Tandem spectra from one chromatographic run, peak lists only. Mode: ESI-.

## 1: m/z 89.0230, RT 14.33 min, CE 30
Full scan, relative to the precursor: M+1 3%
{"peak_list": [[50.3284, 5.5], [71.0123, 6.2], [81.1079, 6.1], [89.0233, 100.0]]}

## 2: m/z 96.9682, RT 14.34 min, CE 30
{"peak_list": [[78.9574, 100.0], [79.9556, 3.8]]}

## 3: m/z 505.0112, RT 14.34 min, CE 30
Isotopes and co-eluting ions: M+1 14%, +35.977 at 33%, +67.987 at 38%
{"peak_list": [[68.9942, 9.7], [158.9247, 20.2], [340.9805, 100.0], [354.9853, 12.1], [360.9907, 63.0], [380.9976, 21.6], [404.9844, 12.5], [424.9830, 11.9], [464.9980, 17.4]]}

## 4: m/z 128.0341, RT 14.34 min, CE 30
{"peak_list": [[56.4555, 37.7], [59.7218, 37.5], [70.7451, 100.0], [71.1857, 29.3], [91.2396, 30.5], [128.0344, 88.8]]}

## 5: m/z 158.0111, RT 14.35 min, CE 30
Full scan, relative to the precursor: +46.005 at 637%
{"peak_list": [[72.9555, 2.2], [75.0037, 2.3], [86.9928, 2.4], [92.9947, 4.8], [97.0644, 4.0], [102.9868, 8.0], [110.0409, 2.3], [113.0019, 3.0], [114.9872, 13.7], [129.0198, 5.8], [129.8607, 2.2], [130.0166, 100.0], [131.0122, 97.6], [148.0262, 3.1], [149.0237, 2.7], [158.0107, 21.8]]}

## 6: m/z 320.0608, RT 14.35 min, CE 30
{"peak_list": [[130.0166, 28.5], [131.0123, 45.3], [145.0284, 23.7], [174.0244, 99.4], [175.0192, 100.0], [182.9879, 17.4], [188.0392, 62.7], [189.0367, 68.9], [214.9942, 26.4], [232.0474, 21.7], [232.9823, 24.0], [254.9864, 35.6], [258.0414, 18.1], [258.9995, 18.7], [260.9956, 21.1], [278.9885, 33.8], [281.0061, 22.1], [288.0338, 56.9], [298.9917, 21.7], [301.0570, 28.9], [302.0499, 89.6], [303.0487, 30.8]]}

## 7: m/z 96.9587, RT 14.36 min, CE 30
{"peak_list": [[78.9574, 86.1], [79.9563, 4.2], [96.9584, 100.0]]}

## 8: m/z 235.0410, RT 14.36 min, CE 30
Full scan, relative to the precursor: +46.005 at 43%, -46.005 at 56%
{"peak_list": [[86.0092, 4.3], [89.0041, 12.0], [102.0034, 18.8], [102.9997, 100.0], [104.0196, 12.8], [105.0158, 9.7], [131.0123, 7.1], [150.9999, 8.3], [158.0108, 4.8], [159.0083, 13.5], [170.9857, 7.5], [173.0269, 9.0], [174.0243, 15.6], [188.0388, 21.4], [189.0361, 42.2], [191.0140, 5.7], [194.9862, 14.1], [214.9944, 35.0], [216.0385, 4.3], [217.0359, 49.0], [218.0312, 68.7], [235.0433, 14.9]]}

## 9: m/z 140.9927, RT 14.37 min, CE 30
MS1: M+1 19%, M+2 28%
{"peak_list": [[59.2665, 94.6], [61.7213, 100.0], [75.1191, 91.0]]}

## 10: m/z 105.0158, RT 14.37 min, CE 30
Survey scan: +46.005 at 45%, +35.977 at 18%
{"peak_list": [[62.8014, 43.8], [63.4182, 48.2], [70.9811, 100.0], [97.7153, 50.3], [100.5956, 41.6]]}

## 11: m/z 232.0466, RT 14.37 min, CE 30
{"peak_list": [[86.0082, 2.5], [87.0050, 5.8], [99.9243, 1.7], [101.0208, 2.8], [102.0038, 3.3], [102.9997, 1.1], [115.9194, 2.7], [116.9273, 1.1], [186.0474, 0.7], [186.9315, 0.8], [187.0430, 1.4], [187.9416, 1.0], [190.9915, 0.7], [200.0194, 0.7], [201.0158, 0.8], [204.9881, 0.9], [210.9992, 1.1], [212.9959, 1.1], [214.0376, 1.1], [215.0331, 0.6], [218.9223, 1.1], [232.0474, 100.0]]}

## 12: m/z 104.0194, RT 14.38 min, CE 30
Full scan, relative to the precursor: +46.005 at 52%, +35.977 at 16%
{"peak_list": [[54.7152, 24.0], [55.2096, 24.0], [64.6926, 24.6], [70.4553, 100.0], [79.5543, 21.9], [96.8552, 23.0], [98.6445, 24.5]]}

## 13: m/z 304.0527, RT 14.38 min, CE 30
{"peak_list": [[129.0198, 7.3], [130.0166, 18.4], [131.0123, 8.5], [144.0314, 12.1], [154.9915, 8.3], [159.0445, 6.6], [172.0296, 7.2], [173.0267, 84.3], [174.0242, 100.0], [175.0193, 18.1], [181.0084, 8.7], [216.9904, 7.8], [220.9861, 7.3], [243.0307, 10.5], [244.9830, 11.1], [258.0453, 7.7], [260.0464, 7.1], [261.0435, 22.3], [264.9882, 16.9], [282.9778, 8.6], [286.0408, 47.0], [287.0387, 66.9]]}

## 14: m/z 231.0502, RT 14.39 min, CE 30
{"peak_list": [[68.9942, 1.8], [86.0084, 6.4], [87.0051, 4.3], [99.9243, 3.3], [100.0248, 2.3], [101.0209, 3.2], [102.0046, 1.4], [115.9193, 3.5], [130.0166, 1.4], [144.9225, 2.6], [170.9878, 1.2], [182.9878, 2.2], [190.9915, 2.9], [200.0194, 1.3], [210.9818, 3.8], [213.0401, 1.5], [218.9223, 1.2], [231.0515, 100.0]]}

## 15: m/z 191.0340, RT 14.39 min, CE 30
{"peak_list": [[58.9931, 12.6], [87.9237, 5.2], [102.9472, 100.0], [103.9189, 4.8], [105.0158, 3.3], [111.0074, 3.7], [127.0168, 2.2], [129.0198, 2.2], [130.0165, 8.0], [131.0123, 2.8], [142.9910, 2.6], [146.9372, 33.4], [170.9875, 4.8]]}

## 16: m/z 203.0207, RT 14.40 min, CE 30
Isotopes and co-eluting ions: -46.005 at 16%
{"peak_list": [[129.0198, 7.2], [130.0166, 18.0], [157.0152, 34.4], [158.0108, 100.0], [160.0273, 2.2]]}

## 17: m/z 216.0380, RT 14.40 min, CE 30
{"peak_list": [[59.0124, 1.3], [85.0125, 2.4], [86.0085, 10.9], [87.0051, 4.3], [96.1109, 1.0], [105.9147, 1.0], [121.1001, 1.0], [143.0364, 1.3], [152.9959, 1.7], [171.0304, 8.1], [175.1181, 1.0], [197.0031, 1.5], [199.0230, 5.6], [216.0385, 100.0]]}

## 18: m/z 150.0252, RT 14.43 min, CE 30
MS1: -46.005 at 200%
{"peak_list": [[78.9188, 3.7], [103.0235, 4.8], [104.0195, 61.3], [105.0158, 100.0], [130.0164, 25.5], [131.0120, 36.3]]}

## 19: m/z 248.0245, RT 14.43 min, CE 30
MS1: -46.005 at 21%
{"peak_list": [[102.9997, 13.3], [112.9848, 6.7], [130.0166, 13.0], [131.0123, 17.0], [173.0269, 21.6], [174.0240, 81.2], [175.0187, 50.2], [176.9971, 6.4], [188.9969, 5.5], [201.0214, 26.0], [202.0195, 100.0], [203.0148, 66.8], [206.9874, 6.0], [209.0018, 7.3], [217.0358, 22.9], [218.0312, 60.0], [219.0266, 39.4], [220.0293, 17.9], [221.0266, 7.8], [226.9950, 9.9], [228.9898, 18.5], [231.0515, 8.2]]}

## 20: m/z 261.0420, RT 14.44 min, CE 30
{"peak_list": [[129.0198, 28.6], [130.0166, 100.0], [131.0123, 61.4], [216.0389, 2.6], [217.0331, 16.8], [218.0311, 27.0], [219.0267, 2.9], [243.0310, 9.5], [244.0256, 9.7], [261.0436, 10.3]]}

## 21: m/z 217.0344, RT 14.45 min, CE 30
{"peak_list": [[72.8853, 0.5], [85.0125, 0.8], [86.0085, 6.2], [87.0050, 6.4], [144.0313, 1.5], [171.0305, 3.3], [172.0273, 8.0], [197.0031, 1.1], [199.0249, 1.5], [200.0191, 3.9], [217.0328, 100.0]]}

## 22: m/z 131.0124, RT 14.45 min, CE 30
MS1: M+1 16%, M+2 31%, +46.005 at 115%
{"peak_list": [[55.1361, 14.4], [57.4147, 21.1], [69.8673, 100.0], [78.3566, 17.4], [82.2364, 18.0], [97.7235, 19.9], [131.0123, 24.8]]}

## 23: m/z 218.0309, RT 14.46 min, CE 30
{"peak_list": [[71.0901, 0.7], [86.0083, 2.9], [87.0052, 6.7], [144.0313, 1.9], [145.0280, 1.8], [172.0273, 5.7], [173.0244, 6.2], [198.9983, 0.6], [200.0195, 2.4], [201.0158, 1.2], [218.0310, 100.0]]}

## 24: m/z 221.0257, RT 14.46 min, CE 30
{"peak_list": [[58.9931, 2.2], [89.0035, 15.8], [92.9947, 3.2], [103.9190, 4.1], [113.0008, 5.3], [130.0152, 5.2], [131.0125, 12.3], [137.0004, 2.2], [145.0284, 8.9], [154.9915, 9.2], [173.0248, 2.2], [174.0239, 31.7], [175.0190, 100.0], [176.0184, 8.5], [190.0188, 3.2], [191.0140, 6.0], [200.9969, 2.3], [203.0148, 3.0], [221.0297, 25.7]]}

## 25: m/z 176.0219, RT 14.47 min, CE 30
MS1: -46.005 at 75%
{"peak_list": [[92.9948, 22.7], [113.0008, 18.8], [115.0202, 3.6], [118.0191, 3.5], [118.9645, 16.4], [130.0152, 8.9], [131.0137, 10.5], [146.9593, 100.0], [147.9630, 5.0], [148.9650, 4.0], [151.9015, 3.0], [154.9915, 5.9], [160.9758, 13.1], [176.0206, 9.5]]}

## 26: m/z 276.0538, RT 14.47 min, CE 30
{"peak_list": [[129.0200, 8.4], [130.0166, 71.6], [131.0122, 100.0], [143.0348, 2.9], [144.0314, 31.0], [145.0284, 45.6], [192.9902, 4.1], [231.0515, 6.7], [232.0473, 25.7], [233.0426, 16.5], [244.0252, 4.7], [258.0413, 7.8], [259.0390, 3.2], [276.0547, 10.2]]}

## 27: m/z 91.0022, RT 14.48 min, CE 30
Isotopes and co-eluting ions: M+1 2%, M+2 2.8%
{"peak_list": [[66.5725, 100.0]]}

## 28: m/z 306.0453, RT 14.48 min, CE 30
{"peak_list": [[50.9477, 2.2], [130.0154, 13.9], [131.0121, 25.0], [173.0269, 9.7], [174.0243, 94.7], [175.0193, 100.0], [211.2087, 2.2], [218.0279, 3.2], [240.9881, 2.6], [243.0307, 2.8], [244.0263, 14.6], [245.0230, 7.7], [261.0436, 3.4], [262.0384, 20.2], [263.0354, 11.5], [264.9882, 5.2], [266.9862, 16.3], [284.9978, 3.8], [287.0392, 27.0], [288.0337, 72.2], [289.0332, 23.1], [306.0481, 2.9]]}

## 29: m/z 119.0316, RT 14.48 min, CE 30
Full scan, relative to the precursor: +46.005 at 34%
{"peak_list": [[50.3135, 23.6], [63.3077, 30.7], [70.2784, 28.2], [70.6684, 100.0]]}

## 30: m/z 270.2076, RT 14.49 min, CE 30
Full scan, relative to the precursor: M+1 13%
{"peak_list": [[204.9881, 1.7], [209.1911, 19.1], [210.9992, 1.4], [226.2185, 1.1], [252.1979, 2.3], [253.1807, 30.2], [254.1850, 2.7], [270.2070, 100.0]]}

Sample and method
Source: Homo sapiens
Mass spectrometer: Agilent 6545 QTOF
Sample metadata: strain: MDA-MB-231; genotype: KDM2B knockdown (shKDM2B); material: breast cancer cells; extract: 80% methanol; chromatography: Reversed phase; Agilent InfityLab Poroshell 120 SB-C18 (100 x 2.1mm, 2.7um)
Study: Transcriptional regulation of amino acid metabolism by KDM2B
